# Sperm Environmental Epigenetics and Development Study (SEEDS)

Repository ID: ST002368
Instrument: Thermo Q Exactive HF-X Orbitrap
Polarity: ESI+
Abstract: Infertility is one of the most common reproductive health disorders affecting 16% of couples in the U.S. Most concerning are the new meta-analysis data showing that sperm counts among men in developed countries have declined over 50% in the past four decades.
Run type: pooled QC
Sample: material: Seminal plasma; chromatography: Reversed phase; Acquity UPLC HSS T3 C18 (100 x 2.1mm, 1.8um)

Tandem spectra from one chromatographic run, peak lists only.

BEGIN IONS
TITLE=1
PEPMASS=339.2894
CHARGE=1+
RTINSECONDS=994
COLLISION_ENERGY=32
55.055 3
57.034 2
67.054 2
69.070 5
81.070 3
83.085 4
95.085 4
97.102 4
109.101 2
121.101 3
135.118 2
202.873 4
220.884 2
304.940 4
310.932 3
322.953 2
337.182 2
339.288 100
END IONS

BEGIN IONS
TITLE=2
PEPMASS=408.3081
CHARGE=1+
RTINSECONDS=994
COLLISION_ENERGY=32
81.019 100
94.026 39
108.042 11
113.009 4
122.058 7
136.073 16
150.090 17
164.105 15
178.121 21
192.137 10
206.152 16
220.168 7
221.176 20
236.162 27
248.163 9
250.178 93
266.173 16
362.299 6
END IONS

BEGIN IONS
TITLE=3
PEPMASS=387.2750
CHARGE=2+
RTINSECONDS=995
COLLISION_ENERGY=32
57.070 60
67.054 16
71.086 56
81.070 29
83.086 19
85.101 38
95.086 50
97.101 24
109.101 29
123.117 16
208.995 35
241.022 100
242.020 31
254.145 78
254.645 27
267.268 16
433.246 42
434.245 29
END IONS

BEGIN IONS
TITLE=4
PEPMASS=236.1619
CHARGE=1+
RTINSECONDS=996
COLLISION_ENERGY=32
83.930 26
91.056 22
107.963 35
108.959 22
119.952 19
130.943 32
174.007 27
180.111 19
189.957 35
207.071 23
207.967 39
223.063 100
END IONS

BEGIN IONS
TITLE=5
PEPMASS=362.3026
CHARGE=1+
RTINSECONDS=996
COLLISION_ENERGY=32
185.059 8
218.868 6
273.147 7
274.151 19
292.805 6
334.933 6
344.322 7
362.302 100
END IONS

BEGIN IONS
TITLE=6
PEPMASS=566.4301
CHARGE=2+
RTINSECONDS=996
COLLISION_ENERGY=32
85.101 21
95.086 33
109.101 19
208.996 17
239.020 19
241.022 51
242.019 21
254.144 75
254.645 34
267.270 18
341.305 21
386.778 27
387.276 100
387.776 60
431.244 30
433.247 34
434.241 20
507.290 21
END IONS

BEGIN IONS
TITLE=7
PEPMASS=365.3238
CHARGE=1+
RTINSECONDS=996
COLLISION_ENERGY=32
63.042 1
81.052 2
99.063 10
138.054 1
202.874 4
203.054 1
203.880 1
218.867 8
219.869 2
220.884 3
230.865 1
291.286 2
302.776 1
318.921 3
319.258 1
336.931 14
337.932 3
365.329 100
END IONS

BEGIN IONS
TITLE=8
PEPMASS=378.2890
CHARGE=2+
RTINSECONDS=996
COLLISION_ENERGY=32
57.070 6
95.086 5
100.074 6
112.028 56
131.000 8
223.048 15
245.158 38
245.658 8
314.168 15
323.225 8
332.175 28
341.232 7
349.403 11
349.904 8
350.180 15
350.404 5
378.292 100
415.268 6
END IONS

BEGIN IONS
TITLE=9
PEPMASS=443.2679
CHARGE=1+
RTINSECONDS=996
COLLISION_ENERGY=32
323.226 71
341.236 100
355.249 9
397.261 16
END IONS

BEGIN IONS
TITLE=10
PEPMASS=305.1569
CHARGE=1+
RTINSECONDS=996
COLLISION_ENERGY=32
51.940 6
67.935 9
84.937 3
184.862 2
200.857 2
201.865 10
202.873 26
203.879 7
216.890 4
218.868 31
219.874 11
220.884 41
221.884 4
230.869 4
234.899 5
242.902 5
290.963 10
305.158 100
END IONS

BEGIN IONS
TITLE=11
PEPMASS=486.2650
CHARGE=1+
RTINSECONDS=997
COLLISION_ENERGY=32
53.923 37
97.100 34
125.095 28
186.946 37
187.945 62
205.989 54
259.276 28
302.779 40
313.956 58
426.243 40
444.252 100
462.262 30
END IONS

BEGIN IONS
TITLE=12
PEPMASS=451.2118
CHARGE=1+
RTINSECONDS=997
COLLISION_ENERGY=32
166.985 6
184.950 100
END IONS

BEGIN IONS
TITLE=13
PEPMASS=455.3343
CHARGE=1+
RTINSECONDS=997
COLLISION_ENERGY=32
52.971 43
59.051 40
80.949 43
188.946 43
203.882 53
302.798 100
413.996 47
END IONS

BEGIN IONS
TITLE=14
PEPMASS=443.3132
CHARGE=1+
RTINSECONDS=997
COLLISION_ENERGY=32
80.948 1
323.232 1
341.239 1
393.246 1
443.314 100
END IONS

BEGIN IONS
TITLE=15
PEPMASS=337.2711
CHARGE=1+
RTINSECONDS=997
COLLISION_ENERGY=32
67.935 5
201.866 5
202.873 21
203.878 4
208.886 6
218.868 29
219.873 8
220.883 22
230.869 5
234.900 3
242.902 4
258.864 4
272.952 3
290.966 16
308.903 4
308.974 19
322.921 6
337.273 100
END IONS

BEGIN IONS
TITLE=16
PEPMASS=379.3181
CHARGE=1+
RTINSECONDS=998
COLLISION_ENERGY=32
50.065 38
80.947 56
190.996 53
315.164 100
333.178 100
340.290 47
341.032 43
347.167 84
351.177 51
END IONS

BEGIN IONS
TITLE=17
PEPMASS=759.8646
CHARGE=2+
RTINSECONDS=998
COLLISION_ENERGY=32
184.074 100
185.077 10
299.063 10
397.906 7
405.874 11
435.924 10
437.917 6
439.916 32
453.935 9
584.908 7
596.897 16
597.910 6
598.891 87
599.892 29
600.894 6
612.894 8
757.865 21
920.835 8
END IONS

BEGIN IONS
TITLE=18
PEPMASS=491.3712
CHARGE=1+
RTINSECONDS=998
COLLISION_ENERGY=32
80.948 2
94.930 2
211.135 3
491.374 100
END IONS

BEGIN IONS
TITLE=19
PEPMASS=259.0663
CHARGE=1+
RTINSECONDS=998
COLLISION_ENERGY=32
80.948 8
82.945 7
167.019 10
170.118 5
183.016 7
185.030 32
197.030 16
201.024 6
215.040 99
218.869 11
219.877 9
227.049 11
231.037 5
245.051 100
END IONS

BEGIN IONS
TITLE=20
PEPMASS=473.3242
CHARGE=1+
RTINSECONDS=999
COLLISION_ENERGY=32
80.948 11
216.875 7
221.018 100
300.677 9
302.791 11
403.668 8
441.321 9
END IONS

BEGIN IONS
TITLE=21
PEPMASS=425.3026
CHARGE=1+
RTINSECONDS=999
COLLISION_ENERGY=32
365.196 2
425.306 100
END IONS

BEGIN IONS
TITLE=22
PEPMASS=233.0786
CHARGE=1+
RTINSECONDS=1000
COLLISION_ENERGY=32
59.049 7
104.963 13
106.960 21
124.970 17
144.074 9
166.988 6
189.012 6
201.013 11
219.031 14
233.075 100
END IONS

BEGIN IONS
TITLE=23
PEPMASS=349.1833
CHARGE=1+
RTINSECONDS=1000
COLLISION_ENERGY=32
95.086 1
139.015 2
188.095 1
200.880 3
216.875 2
218.890 1
272.983 10
302.948 2
320.955 3
349.183 100
END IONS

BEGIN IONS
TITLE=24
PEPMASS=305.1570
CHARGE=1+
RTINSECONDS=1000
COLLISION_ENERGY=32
51.940 4
67.935 5
84.938 2
200.855 2
201.866 8
202.874 17
203.878 5
216.888 2
218.868 19
219.874 8
220.884 26
221.887 3
230.868 2
234.899 4
242.905 4
289.033 2
290.964 7
305.158 100
END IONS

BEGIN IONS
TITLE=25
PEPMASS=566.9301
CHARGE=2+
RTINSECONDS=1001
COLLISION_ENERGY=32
81.070 22
85.101 24
95.086 40
97.101 22
109.101 26
241.022 21
254.145 22
267.268 32
341.304 100
342.196 31
342.307 22
387.275 41
387.777 22
415.235 29
416.234 24
433.246 45
434.244 35
507.282 30
END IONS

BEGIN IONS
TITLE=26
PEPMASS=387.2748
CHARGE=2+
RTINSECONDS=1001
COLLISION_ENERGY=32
57.070 86
71.086 80
81.070 43
83.086 28
85.101 56
95.086 70
97.101 34
109.101 44
208.995 29
241.021 51
254.145 24
341.304 60
342.198 26
415.237 38
433.246 100
434.246 49
489.272 41
507.287 30
END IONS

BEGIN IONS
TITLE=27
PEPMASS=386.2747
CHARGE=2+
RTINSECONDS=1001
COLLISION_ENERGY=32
57.070 51
71.086 45
81.070 25
85.101 31
95.086 43
97.101 19
109.101 22
146.974 18
164.985 49
239.021 23
338.201 17
339.198 38
341.305 33
357.209 47
413.236 22
430.248 19
431.246 100
487.273 19
END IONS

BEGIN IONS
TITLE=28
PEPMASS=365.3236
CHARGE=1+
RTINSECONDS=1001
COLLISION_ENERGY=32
63.042 1
81.052 2
99.063 8
218.866 1
291.287 1
336.932 1
347.313 1
365.324 100
END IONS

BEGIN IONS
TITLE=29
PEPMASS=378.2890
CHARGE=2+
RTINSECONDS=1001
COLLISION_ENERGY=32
57.070 12
71.086 11
81.070 4
85.101 6
95.086 6
109.101 4
112.028 25
131.002 17
149.012 8
223.049 15
245.159 36
245.659 6
323.225 20
341.233 23
343.312 7
350.158 5
378.287 100
415.272 11
END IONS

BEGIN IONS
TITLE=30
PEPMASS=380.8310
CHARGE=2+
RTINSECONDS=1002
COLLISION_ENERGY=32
95.316 100
95.331 60
302.796 51
END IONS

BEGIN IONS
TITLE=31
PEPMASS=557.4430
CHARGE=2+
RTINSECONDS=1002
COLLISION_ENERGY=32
112.028 11
131.002 8
223.049 7
245.158 21
323.225 11
341.232 9
378.289 100
378.791 35
415.273 6
END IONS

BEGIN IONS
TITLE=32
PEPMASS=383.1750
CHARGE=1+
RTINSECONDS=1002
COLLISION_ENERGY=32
89.940 100
END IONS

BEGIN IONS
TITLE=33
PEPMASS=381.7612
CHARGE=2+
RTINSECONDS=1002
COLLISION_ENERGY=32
95.317 100
466.070 72
728.474 77
END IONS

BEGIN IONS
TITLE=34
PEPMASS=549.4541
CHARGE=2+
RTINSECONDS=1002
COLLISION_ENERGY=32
85.101 5
95.086 9
104.039 8
109.101 4
207.071 18
237.170 24
237.671 6
341.305 9
361.282 6
370.301 100
370.802 42
399.296 56
400.300 12
END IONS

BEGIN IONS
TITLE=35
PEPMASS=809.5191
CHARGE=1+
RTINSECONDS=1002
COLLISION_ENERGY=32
86.096 6
146.979 5
164.985 7
166.985 8
182.951 30
183.953 9
184.074 39
184.950 100
341.304 25
357.209 4
415.235 9
433.249 6
449.211 4
450.213 6
451.212 22
681.492 4
END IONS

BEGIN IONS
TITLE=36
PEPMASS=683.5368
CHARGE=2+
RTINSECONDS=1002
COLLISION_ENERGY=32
95.085 38
97.101 26
109.101 26
140.107 44
147.048 28
184.073 28
302.795 31
313.272 33
337.180 65
339.198 41
341.304 100
343.193 38
357.208 49
360.210 27
411.222 36
413.234 56
417.229 49
640.469 66
END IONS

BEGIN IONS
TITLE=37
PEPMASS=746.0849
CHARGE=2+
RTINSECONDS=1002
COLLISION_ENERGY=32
109.101 13
184.074 21
241.022 17
254.145 14
267.267 33
341.304 83
342.198 20
342.307 22
387.279 100
387.779 58
388.274 23
415.232 26
416.229 22
433.245 38
434.240 23
489.268 19
507.282 25
508.279 17
END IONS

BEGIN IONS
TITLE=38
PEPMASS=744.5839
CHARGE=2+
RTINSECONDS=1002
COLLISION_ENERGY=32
109.101 12
146.981 15
164.985 12
184.074 36
267.270 16
339.201 34
341.305 100
343.461 7
357.208 35
385.781 12
386.278 31
413.237 32
431.242 37
487.279 9
505.286 16
561.411 51
685.406 34
753.534 21
END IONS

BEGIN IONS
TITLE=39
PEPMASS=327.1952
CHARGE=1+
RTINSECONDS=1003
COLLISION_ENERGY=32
57.070 5
80.948 8
89.060 6
98.984 100
105.033 17
137.023 53
174.992 32
215.071 38
249.145 4
250.998 4
295.135 5
END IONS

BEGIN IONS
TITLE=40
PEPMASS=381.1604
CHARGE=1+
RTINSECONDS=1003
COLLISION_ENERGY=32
72.799 96
140.603 93
198.490 100
END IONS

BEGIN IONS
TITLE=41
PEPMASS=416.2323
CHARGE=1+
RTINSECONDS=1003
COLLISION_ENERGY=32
135.957 8
149.972 34
155.960 11
167.984 9
171.994 10
175.991 8
186.009 14
190.004 24
200.026 11
204.021 9
338.165 14
340.181 17
342.197 66
360.207 100
368.214 25
374.223 19
378.218 43
386.220 22
END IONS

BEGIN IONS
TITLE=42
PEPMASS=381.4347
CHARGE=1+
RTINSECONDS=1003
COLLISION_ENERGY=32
124.250 96
132.742 88
167.210 88
223.348 100
END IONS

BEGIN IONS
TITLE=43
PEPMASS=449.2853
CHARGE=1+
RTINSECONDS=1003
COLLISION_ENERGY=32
90.977 9
164.984 11
182.951 100
341.306 12
361.210 5
381.298 14
417.238 7
END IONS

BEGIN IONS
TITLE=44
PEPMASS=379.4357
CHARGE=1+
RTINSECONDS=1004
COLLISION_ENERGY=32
57.070 51
84.936 38
88.866 41
100.112 100
315.172 51
333.175 88
347.176 48
END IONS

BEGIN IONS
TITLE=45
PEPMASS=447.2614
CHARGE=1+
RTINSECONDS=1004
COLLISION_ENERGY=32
80.949 43
148.975 43
173.011 73
180.956 75
181.054 50
189.007 82
247.047 50
341.207 47
342.182 34
359.204 57
361.030 42
415.226 100
END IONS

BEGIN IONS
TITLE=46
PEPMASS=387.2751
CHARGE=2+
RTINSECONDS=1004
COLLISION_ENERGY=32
57.070 58
69.070 57
71.086 59
72.937 40
80.948 51
82.945 38
83.086 47
95.086 85
97.101 62
109.102 45
125.097 63
143.071 63
189.115 42
341.313 42
355.072 100
369.312 46
385.186 50
433.249 61
END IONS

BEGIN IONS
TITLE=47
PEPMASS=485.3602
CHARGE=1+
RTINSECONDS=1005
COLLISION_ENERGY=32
53.925 3
53.932 1
186.948 1
215.956 1
313.955 1
485.361 100
END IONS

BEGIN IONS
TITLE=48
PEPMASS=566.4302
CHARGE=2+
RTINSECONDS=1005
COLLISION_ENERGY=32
80.948 13
116.168 14
123.441 12
198.838 14
213.941 17
215.957 48
216.957 14
269.966 19
271.984 100
277.269 13
387.066 13
508.342 23
END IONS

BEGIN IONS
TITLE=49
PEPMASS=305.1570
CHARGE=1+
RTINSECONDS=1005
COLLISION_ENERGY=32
51.940 4
67.935 7
84.937 3
201.865 9
202.873 20
203.880 6
216.891 4
217.862 2
218.868 25
219.875 10
220.884 35
221.885 4
230.867 2
234.900 6
242.905 4
277.852 2
290.961 9
305.158 100
END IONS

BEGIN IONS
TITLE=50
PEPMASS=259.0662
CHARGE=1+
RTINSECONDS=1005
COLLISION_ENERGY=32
80.949 5
82.945 7
167.019 13
170.120 4
183.016 6
185.030 31
197.030 14
201.026 7
215.040 94
218.872 9
219.876 10
227.045 10
231.037 5
245.050 100
END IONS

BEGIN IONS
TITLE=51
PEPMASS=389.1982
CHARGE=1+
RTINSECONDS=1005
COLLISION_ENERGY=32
80.948 100
END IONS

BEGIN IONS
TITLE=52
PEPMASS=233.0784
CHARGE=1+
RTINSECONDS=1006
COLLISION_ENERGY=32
104.964 48
106.960 100
116.986 36
124.970 81
127.853 24
131.000 29
143.071 36
144.073 37
144.104 34
174.994 28
175.027 33
201.013 42
218.918 28
219.025 74
END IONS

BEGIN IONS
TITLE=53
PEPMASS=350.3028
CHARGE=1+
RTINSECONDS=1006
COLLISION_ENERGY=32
80.948 13
139.016 5
201.864 6
202.873 45
216.890 5
218.868 47
219.875 5
220.884 38
230.866 7
234.898 6
242.908 5
258.863 7
272.983 10
274.977 9
304.943 46
322.957 63
340.961 6
350.301 100
END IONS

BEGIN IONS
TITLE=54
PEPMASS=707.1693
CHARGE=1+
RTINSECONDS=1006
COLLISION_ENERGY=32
86.097 8
125.000 7
184.074 100
184.109 6
707.166 35
END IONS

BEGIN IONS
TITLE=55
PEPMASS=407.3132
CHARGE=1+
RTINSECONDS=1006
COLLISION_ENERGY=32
71.087 1
72.928 1
136.971 1
300.728 1
303.286 2
349.081 1
363.287 2
407.319 100
END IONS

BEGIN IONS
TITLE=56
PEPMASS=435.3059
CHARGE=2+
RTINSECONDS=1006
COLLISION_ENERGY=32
86.096 14
104.107 4
125.000 7
184.073 100
185.076 5
251.121 6
256.001 12
259.002 7
262.252 6
264.271 11
318.178 5
421.288 6
425.802 38
426.302 17
426.800 39
END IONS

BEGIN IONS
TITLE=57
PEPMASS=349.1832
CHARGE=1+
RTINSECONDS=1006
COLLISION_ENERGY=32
64.977 1
139.016 2
200.877 2
216.875 2
218.887 1
272.981 8
302.950 3
320.956 4
349.183 100
END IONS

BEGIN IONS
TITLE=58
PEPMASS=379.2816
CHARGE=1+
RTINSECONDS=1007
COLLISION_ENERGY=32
202.875 5
271.211 4
333.179 5
347.173 13
350.408 9
379.284 100
END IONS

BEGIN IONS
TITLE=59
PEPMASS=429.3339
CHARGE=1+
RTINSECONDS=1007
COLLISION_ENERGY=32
73.046 1
80.948 1
167.055 1
184.073 1
302.797 1
317.085 6
359.032 2
393.991 1
429.335 100
END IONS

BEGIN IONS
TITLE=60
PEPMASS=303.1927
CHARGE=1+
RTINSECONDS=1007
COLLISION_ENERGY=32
67.935 14
80.948 16
199.877 17
200.880 36
201.887 17
214.913 16
216.875 42
218.890 81
240.911 14
242.879 14
244.894 14
257.842 31
271.039 18
271.150 20
274.855 35
275.853 32
288.970 21
303.192 100
END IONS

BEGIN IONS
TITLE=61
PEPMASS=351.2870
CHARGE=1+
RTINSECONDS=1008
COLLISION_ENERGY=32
80.948 11
84.938 12
201.866 14
202.874 74
203.877 17
216.890 9
218.868 66
219.870 16
220.884 71
230.868 12
258.864 11
274.978 19
304.942 74
305.946 15
322.956 100
323.951 14
336.963 10
340.964 10
END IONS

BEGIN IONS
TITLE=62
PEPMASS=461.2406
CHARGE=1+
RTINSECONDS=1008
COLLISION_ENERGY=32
51.920 16
80.948 15
95.085 17
100.947 13
134.959 19
148.976 22
150.992 19
159.032 16
166.985 51
173.010 20
176.970 19
194.979 92
233.032 18
247.048 22
341.304 100
415.233 36
END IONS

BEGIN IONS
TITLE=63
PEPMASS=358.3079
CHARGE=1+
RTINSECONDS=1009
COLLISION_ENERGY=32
358.147 3
358.308 100
END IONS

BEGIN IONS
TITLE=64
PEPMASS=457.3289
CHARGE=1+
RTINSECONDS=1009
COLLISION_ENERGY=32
50.811 3
50.817 1
457.330 100
END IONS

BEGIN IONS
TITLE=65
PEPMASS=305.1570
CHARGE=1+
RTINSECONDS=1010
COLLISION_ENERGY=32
51.940 4
67.935 7
102.948 2
201.866 9
202.874 20
203.879 6
216.892 3
217.862 2
218.868 27
219.875 10
220.884 31
221.885 4
230.864 3
234.901 5
242.906 4
277.852 2
290.962 10
305.158 100
END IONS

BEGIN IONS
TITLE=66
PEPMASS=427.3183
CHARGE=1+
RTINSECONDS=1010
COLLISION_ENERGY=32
184.074 1
427.319 100
END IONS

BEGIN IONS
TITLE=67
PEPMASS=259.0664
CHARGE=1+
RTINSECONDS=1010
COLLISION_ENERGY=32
167.020 9
183.016 5
185.030 32
197.028 15
201.024 8
201.866 7
213.025 5
215.040 98
218.868 13
219.876 13
227.045 9
231.037 5
245.051 100
END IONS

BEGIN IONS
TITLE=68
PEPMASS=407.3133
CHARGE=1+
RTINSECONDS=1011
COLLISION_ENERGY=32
110.956 6
116.869 7
206.196 6
335.171 9
347.293 11
389.343 6
407.318 100
END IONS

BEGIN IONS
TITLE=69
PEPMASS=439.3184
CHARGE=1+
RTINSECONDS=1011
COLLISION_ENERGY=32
439.096 1
439.319 100
END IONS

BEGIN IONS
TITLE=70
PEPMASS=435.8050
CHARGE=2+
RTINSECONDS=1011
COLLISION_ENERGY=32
86.097 11
125.000 5
184.074 100
185.076 5
251.124 5
259.001 8
262.252 7
318.171 5
426.302 15
426.799 45
427.300 17
435.805 10
END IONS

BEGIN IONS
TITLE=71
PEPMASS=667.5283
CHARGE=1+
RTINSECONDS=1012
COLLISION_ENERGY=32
184.074 5
300.294 3
327.239 3
341.312 4
479.309 4
667.530 100
END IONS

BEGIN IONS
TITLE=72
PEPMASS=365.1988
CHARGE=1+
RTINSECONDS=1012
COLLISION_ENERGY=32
151.818 4
201.866 4
202.874 28
203.055 4
203.878 8
218.869 60
219.873 8
220.885 18
230.870 6
318.920 24
336.933 100
337.933 16
END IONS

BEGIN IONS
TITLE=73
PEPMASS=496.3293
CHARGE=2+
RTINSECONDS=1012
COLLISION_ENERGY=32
104.108 24
105.033 49
106.037 20
184.073 33
198.970 13
226.967 13
242.961 15
243.963 11
244.974 13
252.038 12
269.957 27
270.957 100
271.960 83
288.968 24
289.970 18
384.086 18
453.895 33
467.905 15
END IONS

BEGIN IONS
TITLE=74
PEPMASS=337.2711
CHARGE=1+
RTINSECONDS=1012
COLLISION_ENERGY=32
67.935 20
190.873 13
201.864 19
202.873 58
203.879 12
208.883 19
216.885 16
218.867 100
219.874 19
220.884 64
230.868 14
234.901 13
242.906 16
258.863 22
272.950 14
290.963 53
308.897 12
308.979 49
END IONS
